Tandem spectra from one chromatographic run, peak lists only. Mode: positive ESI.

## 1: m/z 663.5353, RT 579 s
#m/e,I(rel)
147.134,0.07
251.081,0.15
269.066,0.06
307.141,0.04
326.234,0.07
327.122,0.46
327.176,0.05
345.130,0.07
363.209,0.08
383.186,0.48
383.252,0.06
383.395,0.05
384.188,0.16
391.128,0.05
439.256,0.81
440.256,0.18
440.348,0.05
495.325,0.51
496.331,0.11
524.556,0.04
551.395,0.34
552.405,0.09
607.466,0.73
608.468,0.25
609.478,0.05
660.691,0.05
661.671,0.07
663.531,1.00

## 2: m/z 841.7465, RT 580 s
#m/e,I(rel)
222.124,0.01
255.262,0.02
256.268,0.01
283.295,0.01
284.296,0.01
285.167,0.01
837.795,0.02
838.793,0.02
841.745,1.00

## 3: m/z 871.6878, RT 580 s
#m/e,I(rel)
402.234,0.04
403.240,0.04
417.260,0.08
419.278,0.06
431.242,0.08
432.248,0.06
433.252,0.05
433.298,0.04
435.307,0.04
445.263,0.09
446.272,0.08
447.276,0.15
448.278,0.06
459.278,0.15
460.282,0.13
461.293,0.12
505.290,0.06
506.294,0.06
519.312,0.06
520.313,0.04
533.323,0.64
534.333,0.20
535.349,0.06
592.350,0.24
593.354,0.94
594.357,0.36
595.360,0.04
871.688,1.00

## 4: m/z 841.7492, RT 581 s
#m/e,I(rel)
116.130,0.01
209.148,0.01
227.224,0.01
254.994,0.01
255.264,0.02
256.266,0.01
257.273,0.01
283.293,0.01
284.306,0.02
311.321,0.01
553.398,0.01
559.457,0.01
613.501,0.01
641.551,0.01
695.609,0.01
770.445,0.01
781.216,0.01
837.737,0.01
837.813,0.02
838.789,0.01
838.897,0.01
839.067,0.01
841.749,1.00

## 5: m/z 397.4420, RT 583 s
#m/e,I(rel)
79.065,0.12
81.081,0.11
83.095,0.17
93.087,0.11
95.100,0.34
109.119,0.23
121.118,0.24
125.153,0.15
135.137,0.28
147.144,0.08
148.858,0.04
151.175,0.12
161.154,0.17
162.162,0.12
163.173,0.23
199.179,0.08
203.209,0.12
229.228,0.10
230.234,0.10
242.258,0.08
243.242,0.25
249.300,0.10
261.285,0.09
275.314,0.11
289.330,0.12
301.312,0.04
397.440,1.00

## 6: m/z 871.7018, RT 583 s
#m/e,I(rel)
213.156,0.06
391.951,0.05
405.263,0.09
417.268,0.09
429.235,0.06
431.250,0.08
432.255,0.08
433.313,0.06
434.309,0.10
445.263,0.06
446.275,0.09
447.279,0.11
449.285,0.07
459.288,0.18
460.295,0.26
461.308,0.14
462.309,0.07
478.296,0.07
505.300,0.17
519.309,0.11
533.333,1.00
534.333,0.29
577.333,0.05
592.353,0.30
593.366,0.95
594.364,0.36
595.370,0.16
871.704,0.85

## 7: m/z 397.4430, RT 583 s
#m/e,I(rel)
79.067,0.13
81.081,0.12
83.095,0.10
85.114,0.26
86.122,0.16
95.097,0.11
97.114,0.10
99.133,0.10
107.102,0.21
109.119,0.55
121.117,0.12
123.136,0.33
133.119,0.39
134.126,0.09
135.139,0.27
147.140,0.23
149.154,0.20
161.157,0.18
216.216,0.12
229.228,0.14
233.256,0.14
243.245,0.41
276.312,0.12
285.298,0.15
287.336,0.10
301.328,0.12
315.350,0.11
397.441,1.00

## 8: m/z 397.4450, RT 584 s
#m/e,I(rel)
81.081,0.27
85.113,0.27
109.119,0.14
119.106,0.11
121.118,0.13
123.134,0.06
125.154,0.15
132.111,0.08
135.138,0.17
136.142,0.11
137.150,0.06
138.154,0.07
139.175,0.08
147.141,0.21
149.157,0.17
161.158,0.17
163.174,0.08
175.173,0.06
176.180,0.09
189.191,0.16
201.191,0.06
215.213,0.14
217.226,0.10
229.222,0.10
255.250,0.05
257.272,0.05
379.290,0.06
397.446,1.00

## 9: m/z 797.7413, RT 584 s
#m/e,I(rel)
117.110,0.01
161.086,0.01
257.281,0.01
283.306,0.02
284.315,0.02
285.324,0.01
416.158,0.01
475.394,0.01
537.465,0.01
543.477,0.01
556.434,0.02
601.688,0.01
607.478,0.01
638.589,0.01
652.560,0.01
652.901,0.01
714.622,0.01
772.622,0.01
775.701,0.01
781.682,0.01
790.389,0.01
793.701,0.01
793.783,0.09
794.639,0.03
794.777,0.04
795.620,0.02
795.663,0.01
797.739,1.00

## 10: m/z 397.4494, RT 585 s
#m/e,I(rel)
85.114,0.09
93.084,0.14
99.135,0.08
109.114,0.07
117.091,0.10
119.102,0.08
121.119,0.13
135.139,0.25
147.144,0.23
148.147,0.09
149.158,0.10
151.173,0.09
160.146,0.11
161.159,0.34
162.161,0.10
163.170,0.08
165.192,0.09
175.176,0.19
177.192,0.09
189.192,0.10
190.205,0.11
217.241,0.23
229.243,0.15
243.248,0.07
289.328,0.08
301.339,0.09
316.354,0.08
397.449,1.00

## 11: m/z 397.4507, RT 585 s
#m/e,I(rel)
81.080,0.11
83.099,0.18
85.113,0.12
93.087,0.12
95.101,0.16
96.103,0.06
97.116,0.12
105.087,0.15
109.118,0.11
111.133,0.11
119.108,0.08
134.123,0.09
145.126,0.17
147.143,0.63
151.171,0.21
161.159,0.32
173.160,0.12
177.193,0.21
187.175,0.11
193.230,0.08
204.222,0.06
221.270,0.11
229.233,0.20
276.324,0.11
282.846,0.13
341.376,0.08
377.364,0.09
397.447,1.00

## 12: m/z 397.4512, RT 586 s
#m/e,I(rel)
81.086,0.11
83.064,0.06
85.115,0.11
105.092,0.07
109.119,0.17
111.138,0.19
123.137,0.09
133.126,0.07
135.140,0.19
137.156,0.06
145.126,0.07
147.143,0.06
150.160,0.07
161.160,0.38
163.176,0.08
175.178,0.07
189.195,0.08
201.191,0.14
215.221,0.09
229.233,0.18
230.234,0.07
243.260,0.08
247.286,0.08
257.269,0.11
261.306,0.16
299.329,0.08
341.379,0.07
397.451,1.00

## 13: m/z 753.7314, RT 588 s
#m/e,I(rel)
134.112,0.01
135.106,0.01
135.141,0.01
235.235,0.02
256.276,0.02
283.318,0.02
353.262,0.01
452.538,0.01
497.438,0.01
525.484,0.01
580.982,0.01
654.692,0.01
657.638,0.01
665.579,0.02
679.463,0.01
709.510,0.01
725.021,0.01
747.652,0.01
749.833,0.01
750.678,0.01
750.733,0.01
750.862,0.02
751.651,0.01
751.747,0.03
753.735,1.00

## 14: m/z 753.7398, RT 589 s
#m/e,I(rel)
87.073,0.02
121.127,0.03
159.147,0.02
197.173,0.02
255.300,0.03
256.284,0.01
416.427,0.01
525.492,0.02
569.257,0.01
570.783,0.01
621.172,0.01
692.686,0.01
709.517,0.01
709.669,0.01
711.073,0.01
716.012,0.01
719.801,0.01
749.648,0.02
749.742,0.01
751.580,0.01
751.744,0.01
751.813,0.02
751.881,0.01
753.742,1.00

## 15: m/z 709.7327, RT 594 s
#m/e,I(rel)
153.947,0.01
166.201,0.02
268.283,0.01
283.337,0.04
284.338,0.01
285.330,0.02
294.099,0.01
424.698,0.01
482.465,0.01
535.587,0.01
550.564,0.01
700.684,0.01
702.544,0.01
705.615,0.01
707.381,0.01
707.423,0.01
707.609,0.01
708.131,0.01
709.730,1.00

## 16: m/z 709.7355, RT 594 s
#m/e,I(rel)
99.008,0.01
175.120,0.01
280.323,0.01
282.318,0.01
283.322,0.01
284.341,0.01
285.310,0.01
290.269,0.01
305.232,0.01
311.380,0.01
312.301,0.01
430.488,0.01
444.404,0.01
453.427,0.01
454.443,0.01
455.438,0.02
481.473,0.01
516.596,0.01
538.667,0.01
568.649,0.01
682.375,0.01
705.675,0.01
706.545,0.01
706.605,0.01
706.716,0.01
706.793,0.01
707.636,0.01
709.734,1.00

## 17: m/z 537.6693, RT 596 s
#m/e,I(rel)
106.111,0.05
165.132,0.03
254.313,0.05
255.309,0.03
276.895,0.02
282.252,0.02
282.349,1.00
283.351,0.18
336.880,0.02
519.663,0.03
537.670,0.36

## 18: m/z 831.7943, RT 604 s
#m/e,I(rel)
283.298,0.95
284.302,0.18
311.333,1.00
312.338,0.16
313.342,0.02

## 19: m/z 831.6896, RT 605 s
#m/e,I(rel)
184.072,0.02
230.016,0.02
259.107,0.02
283.261,0.88
284.268,0.17
311.294,1.00
312.301,0.18
443.374,0.03
577.467,0.02
828.553,0.02

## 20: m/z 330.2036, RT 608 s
#m/e,I(rel)
83.058,0.11
124.087,0.75
148.087,0.23
149.133,0.05
163.884,0.06
165.112,0.47
166.100,0.06
174.063,0.07
180.888,0.20
190.872,0.11
207.124,1.00
208.881,0.21
216.889,0.06
226.891,0.35
228.899,0.06
230.139,0.27
239.893,0.08
249.915,0.06
256.888,0.06
264.871,0.13
272.147,0.07
280.816,0.07
281.896,0.07
282.879,0.71
283.882,0.10
284.877,0.06
290.877,0.06
308.910,0.06

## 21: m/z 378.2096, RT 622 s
#m/e,I(rel)
133.016,0.12
134.990,0.10
150.991,0.10
185.994,0.11
191.076,0.14
201.032,0.11
205.930,0.11
207.080,0.11
224.165,0.10
270.059,0.14
270.833,0.11
282.849,0.12
305.856,0.09
314.859,0.13
330.811,0.14
331.212,0.11
331.830,0.10
332.863,0.14
335.167,0.35
336.945,0.12
337.182,0.24
346.350,0.12
351.165,0.11
353.171,0.19
354.173,0.17
354.849,0.14
355.190,1.00
356.197,0.62

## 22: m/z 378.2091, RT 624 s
#m/e,I(rel)
81.066,0.07
107.083,0.06
142.983,0.06
155.084,0.06
161.005,0.08
164.996,0.09
165.033,0.08
179.059,0.06
195.127,0.06
207.082,0.06
276.883,0.06
288.841,0.06
312.836,0.06
331.127,0.07
332.861,0.06
333.156,0.07
335.170,0.37
335.819,0.06
336.170,0.07
337.178,0.14
338.185,0.07
353.159,0.09
353.195,0.18
354.186,0.09
355.192,1.00
355.841,0.08
356.197,0.13
358.343,0.07

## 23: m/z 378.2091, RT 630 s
#m/e,I(rel)
163.006,0.10
169.030,0.10
170.977,0.20
172.990,0.16
195.005,0.11
220.027,0.09
243.065,0.09
244.821,0.08
285.119,0.09
285.851,0.09
290.802,0.15
311.905,0.16
317.824,0.11
325.829,0.09
326.847,0.10
332.174,0.10
332.874,0.10
333.149,0.10
335.165,0.36
336.175,0.34
337.187,0.29
342.785,0.09
346.842,0.11
353.180,0.27
354.826,0.09
355.190,1.00
356.201,0.33
357.192,0.09

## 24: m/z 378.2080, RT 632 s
#m/e,I(rel)
74.951,0.04
140.999,0.04
159.966,0.05
165.002,0.07
165.033,0.04
190.878,0.04
227.195,0.04
276.892,0.06
277.084,0.04
282.061,0.04
285.108,0.04
293.147,0.04
307.133,0.05
331.205,0.05
333.154,0.08
334.160,0.07
335.167,0.30
336.169,0.05
337.185,0.12
338.180,0.06
347.673,0.04
347.963,0.04
353.179,0.16
354.181,0.04
354.823,0.06
355.192,1.00
356.009,0.04
356.197,0.12

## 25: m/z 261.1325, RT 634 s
#m/e,I(rel)
84.963,0.13
96.091,0.14
113.056,0.05
146.995,0.09
169.925,0.09
172.858,0.06
184.922,0.06
202.909,0.08
207.035,0.08
210.920,0.08
215.903,0.10
217.809,0.06
218.888,0.08
219.028,0.07
226.891,0.14
238.837,0.07
245.906,0.09
254.854,0.09
258.957,0.06
261.130,1.00

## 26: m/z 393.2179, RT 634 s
#m/e,I(rel)
116.967,0.19
133.965,0.18
139.994,0.19
149.024,0.43
167.958,0.32
183.178,0.22
193.017,0.17
259.826,0.21
267.098,0.16
278.853,0.18
278.896,0.18
295.102,0.22
309.136,0.21
325.146,0.44
327.157,0.39
329.177,0.17
333.211,0.20
334.814,0.21
336.059,0.18
336.188,0.23
337.318,0.19
347.189,1.00
348.193,0.21
365.197,0.70
366.219,0.20
370.209,0.18
371.775,0.17
375.223,0.18

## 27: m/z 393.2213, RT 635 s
#m/e,I(rel)
105.074,0.10
142.979,0.10
144.963,0.10
149.023,0.17
151.026,0.11
168.028,0.14
199.169,0.14
206.992,0.10
257.891,0.11
267.069,0.12
269.087,0.11
296.922,0.11
303.867,0.10
304.036,0.11
307.061,0.10
327.162,0.18
329.177,0.48
330.185,0.10
331.337,0.10
334.171,0.10
335.171,0.12
345.183,0.16
346.815,0.12
347.189,1.00
354.172,0.12
365.196,0.22
371.188,0.11
375.819,0.10

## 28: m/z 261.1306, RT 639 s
#m/e,I(rel)
116.972,0.12
118.095,0.14
126.030,0.14
157.995,0.16
171.002,0.14
191.994,0.16
193.006,0.17
214.881,0.15
214.925,0.13
219.935,0.23
220.046,0.11
225.176,0.16
225.917,0.19
227.154,0.15
231.954,0.16
232.931,0.18
235.895,0.13
236.903,0.14
236.929,0.14
237.914,0.22
238.909,0.17
239.234,0.13
239.853,0.12
242.894,0.14
250.084,0.12
255.919,0.12
256.858,0.12
261.129,1.00

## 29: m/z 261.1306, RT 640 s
#m/e,I(rel)
133.972,0.08
149.942,0.08
152.928,0.14
177.010,0.09
185.854,0.09
196.916,0.04
211.889,0.10
211.924,0.13
212.893,0.18
213.980,0.07
214.924,0.13
215.023,0.07
215.066,0.05
242.873,0.13
243.187,0.04
248.957,0.13
258.048,0.09
261.130,1.00

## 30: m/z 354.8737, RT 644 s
#m/e,I(rel)
81.070,0.13
97.104,0.15
113.060,0.12
113.963,0.14
124.077,0.13
128.963,0.16
154.007,0.15
194.111,0.13
205.838,0.15
215.033,0.13
223.848,0.13
235.071,0.18
237.886,0.17
252.076,0.15
266.090,0.13
272.866,0.17
291.861,0.14
301.869,0.14
313.844,0.17
327.369,0.20
329.863,0.18
330.851,0.53
331.141,0.18
331.860,1.00
332.852,0.15
332.903,0.14
353.160,0.13
353.188,0.20

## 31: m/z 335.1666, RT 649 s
#m/e,I(rel)
81.071,0.18
126.985,0.12
140.999,0.16
151.986,0.13
169.002,0.14
180.997,0.13
199.002,0.13
215.934,0.14
226.894,0.39
227.181,0.16
231.851,0.12
245.876,0.13
248.140,0.15
253.884,0.13
255.172,0.16
258.095,0.14
265.085,0.12
265.897,0.13
278.985,0.12
279.098,0.15
282.886,0.26
283.877,0.12
309.872,0.22
311.851,0.13
314.371,0.13
314.883,0.13
333.152,0.52
335.164,1.00

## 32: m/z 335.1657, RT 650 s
#m/e,I(rel)
81.068,0.20
93.070,0.12
133.088,0.16
144.999,0.15
146.004,0.14
155.017,0.15
166.994,0.12
179.865,0.12
188.012,0.12
198.900,0.12
217.979,0.18
226.894,0.16
227.050,0.13
227.198,0.29
232.907,0.11
253.888,0.13
259.862,0.12
268.864,0.12
269.090,0.16
276.894,0.12
282.887,0.15
288.076,0.11
288.932,0.13
289.868,0.19
299.364,0.13
302.883,0.14
333.150,0.29
335.165,1.00

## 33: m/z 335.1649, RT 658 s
#m/e,I(rel)
115.956,0.20
139.017,0.24
151.988,0.21
155.011,0.22
159.980,0.20
177.037,0.22
190.872,0.18
198.875,0.19
202.876,0.17
220.911,0.20
222.846,0.29
227.199,0.29
238.065,0.24
242.965,0.19
253.871,0.25
254.895,0.18
266.867,0.25
267.052,0.20
269.089,0.27
283.886,0.26
290.875,0.21
293.880,0.22
297.111,0.22
300.345,0.31
315.148,0.19
330.821,0.18
333.158,0.35
335.167,1.00

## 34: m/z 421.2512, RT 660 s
#m/e,I(rel)
98.973,0.11
115.960,0.11
142.026,0.18
151.025,0.17
159.985,0.12
167.017,0.10
245.076,0.14
297.116,0.15
311.117,0.12
311.872,0.11
313.202,0.12
337.187,0.15
340.180,0.11
353.177,0.17
355.195,0.69
356.197,0.29
357.205,0.58
369.785,0.11
370.297,0.15
373.228,0.21
375.168,0.11
375.220,1.00
376.225,0.13
385.793,0.12
391.241,0.12
393.225,0.21
397.860,0.11
400.764,0.13

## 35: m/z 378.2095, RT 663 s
#m/e,I(rel)
141.004,0.09
159.012,0.10
168.025,0.11
173.993,0.13
179.041,0.09
196.933,0.09
200.029,0.09
213.023,0.09
224.060,0.14
276.871,0.09
283.117,0.16
293.160,0.09
295.865,0.09
314.873,0.09
332.826,0.09
334.190,0.09
335.167,0.47
336.172,0.09
337.174,0.32
337.881,0.13
338.194,0.14
349.165,0.09
351.173,0.11
353.174,0.20
354.177,0.09
355.196,1.00
356.202,0.23
357.195,0.09

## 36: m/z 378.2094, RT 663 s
#m/e,I(rel)
149.003,0.05
151.017,0.05
151.988,0.04
165.005,0.05
166.038,0.05
174.992,0.04
194.921,0.04
227.204,0.06
311.133,0.05
318.854,0.05
327.164,0.05
330.867,0.04
331.140,0.04
331.216,0.06
333.154,0.05
333.171,0.06
334.152,0.06
335.168,0.35
336.175,0.10
337.185,0.25
351.166,0.07
353.180,0.25
354.184,0.10
355.194,1.00
356.194,0.25
356.842,0.10
357.208,0.05
378.207,0.04

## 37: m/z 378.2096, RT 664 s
#m/e,I(rel)
133.003,0.04
143.982,0.07
151.020,0.08
160.909,0.06
183.045,0.07
194.033,0.05
196.002,0.05
199.027,0.05
201.038,0.05
217.073,0.05
239.179,0.04
320.952,0.05
324.126,0.04
331.208,0.06
332.866,0.06
333.151,0.09
334.159,0.06
335.168,0.59
336.169,0.14
336.804,0.06
337.180,0.19
349.946,0.06
351.181,0.07
353.186,0.20
353.843,0.08
354.186,0.06
355.190,1.00
356.194,0.17

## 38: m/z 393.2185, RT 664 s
#m/e,I(rel)
126.983,0.11
132.983,0.15
147.012,0.12
149.023,0.40
159.978,0.17
164.022,0.11
176.997,0.17
188.950,0.11
191.804,0.13
199.009,0.24
208.851,0.12
220.015,0.12
227.036,0.12
236.876,0.12
254.886,0.16
279.904,0.13
321.185,0.12
327.151,0.15
329.178,0.36
330.190,0.17
334.310,0.12
345.302,0.12
347.186,1.00
351.889,0.13
352.828,0.13
364.895,0.11
365.197,0.34
370.196,0.20

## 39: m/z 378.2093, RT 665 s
#m/e,I(rel)
138.131,0.04
162.998,0.05
165.003,0.06
165.037,0.04
190.014,0.04
229.063,0.05
252.044,0.04
256.070,0.04
261.086,0.04
263.077,0.04
277.888,0.05
283.104,0.06
314.846,0.05
331.141,0.06
332.865,0.09
333.170,0.06
335.168,0.37
336.177,0.10
336.232,0.04
337.184,0.20
338.190,0.04
343.827,0.04
348.142,0.04
351.190,0.05
353.177,0.24
355.194,1.00
356.193,0.15
375.240,0.05

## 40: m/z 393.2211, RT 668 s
#m/e,I(rel)
116.964,0.16
140.032,0.18
149.023,0.38
151.093,0.14
163.005,0.16
168.026,0.19
179.051,0.25
200.970,0.14
204.017,0.14
211.271,0.15
226.051,0.18
230.056,0.15
234.883,0.16
234.930,0.15
268.977,0.14
308.047,0.15
313.307,0.17
313.752,0.16
325.839,0.15
329.184,0.38
330.186,0.28
330.316,0.19
336.172,0.40
345.197,0.16
345.674,0.18
347.188,1.00
365.201,0.41
390.251,0.15

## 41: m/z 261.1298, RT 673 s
#m/e,I(rel)
81.069,0.10
109.098,0.04
145.018,0.09
149.959,0.07
150.005,0.08
165.163,0.06
175.906,0.08
188.950,0.07
190.953,0.07
195.966,0.06
196.922,0.04
198.896,0.06
203.920,0.09
214.828,0.07
214.926,0.09
230.998,0.07
233.106,0.07
237.985,0.10
238.974,0.07
247.822,0.06
255.919,0.08
261.132,1.00

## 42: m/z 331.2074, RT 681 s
#m/e,I(rel)
98.058,0.04
123.115,0.12
145.884,0.07
153.099,0.06
154.951,0.04
155.123,0.08
165.102,0.04
176.872,0.06
177.125,0.06
179.879,0.04
208.873,0.06
209.112,0.05
211.024,0.04
212.969,0.05
226.895,0.07
227.200,0.07
228.885,0.04
245.151,0.07
254.846,0.05
271.911,0.11
290.935,0.05
309.871,0.09
311.136,0.05
324.834,0.05
326.154,0.06
326.823,0.08
329.183,0.28
331.210,1.00

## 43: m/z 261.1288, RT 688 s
#m/e,I(rel)
119.081,0.39
137.064,0.43
177.145,0.67
222.918,0.53
259.152,1.00

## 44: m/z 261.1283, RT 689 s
#m/e,I(rel)
85.080,0.13
150.938,0.05
165.035,0.13
224.948,0.09
261.125,1.00

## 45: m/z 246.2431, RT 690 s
#m/e,I(rel)
88.074,0.10
102.092,0.07
106.085,0.10
112.072,0.06
124.089,0.10
163.151,0.05
175.091,0.06
185.175,0.06
191.168,0.03
216.996,0.04
227.222,0.04
227.935,0.09
229.230,0.05
235.961,0.07
246.244,1.00

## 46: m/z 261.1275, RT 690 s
#m/e,I(rel)
168.983,0.10
234.156,0.12
237.931,0.07
261.131,1.00

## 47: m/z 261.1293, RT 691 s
#m/e,I(rel)
120.080,0.09
166.953,0.14
191.982,0.10
200.170,0.11
208.886,0.14
221.904,0.17
259.121,0.17
261.129,1.00

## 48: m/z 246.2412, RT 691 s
#m/e,I(rel)
109.101,0.08
113.959,0.08
124.087,0.08
125.100,0.10
132.969,0.09
148.086,0.05
151.983,0.06
202.134,0.06
208.091,0.08
230.150,0.21
239.024,0.13
241.967,0.12
246.243,1.00

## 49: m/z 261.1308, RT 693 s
#m/e,I(rel)
89.061,0.08
137.135,0.07
202.094,0.06
208.882,0.06
214.225,0.10
261.131,1.00

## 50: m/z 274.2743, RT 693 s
#m/e,I(rel)
88.074,0.21
109.064,0.08
133.100,0.08
143.090,0.08
247.220,0.09
249.922,0.05
255.127,0.14
256.260,0.08
272.256,0.08
274.276,1.00

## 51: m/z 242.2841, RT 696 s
#m/e,I(rel)
81.068,0.09
86.106,0.09
109.104,0.12
171.126,0.08
208.883,0.06
226.077,0.05
242.285,1.00

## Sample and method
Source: Homo sapiens
Acquired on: maXis
Study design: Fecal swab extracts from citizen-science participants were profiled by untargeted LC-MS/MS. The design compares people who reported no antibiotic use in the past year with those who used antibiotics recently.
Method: RP C18 LC-MS/MS positive, maXis qTOF
Material: feces (swab extract)
Extract: 90% ethanol
Study: AMG 500 antibiotics 09222016
MassIVE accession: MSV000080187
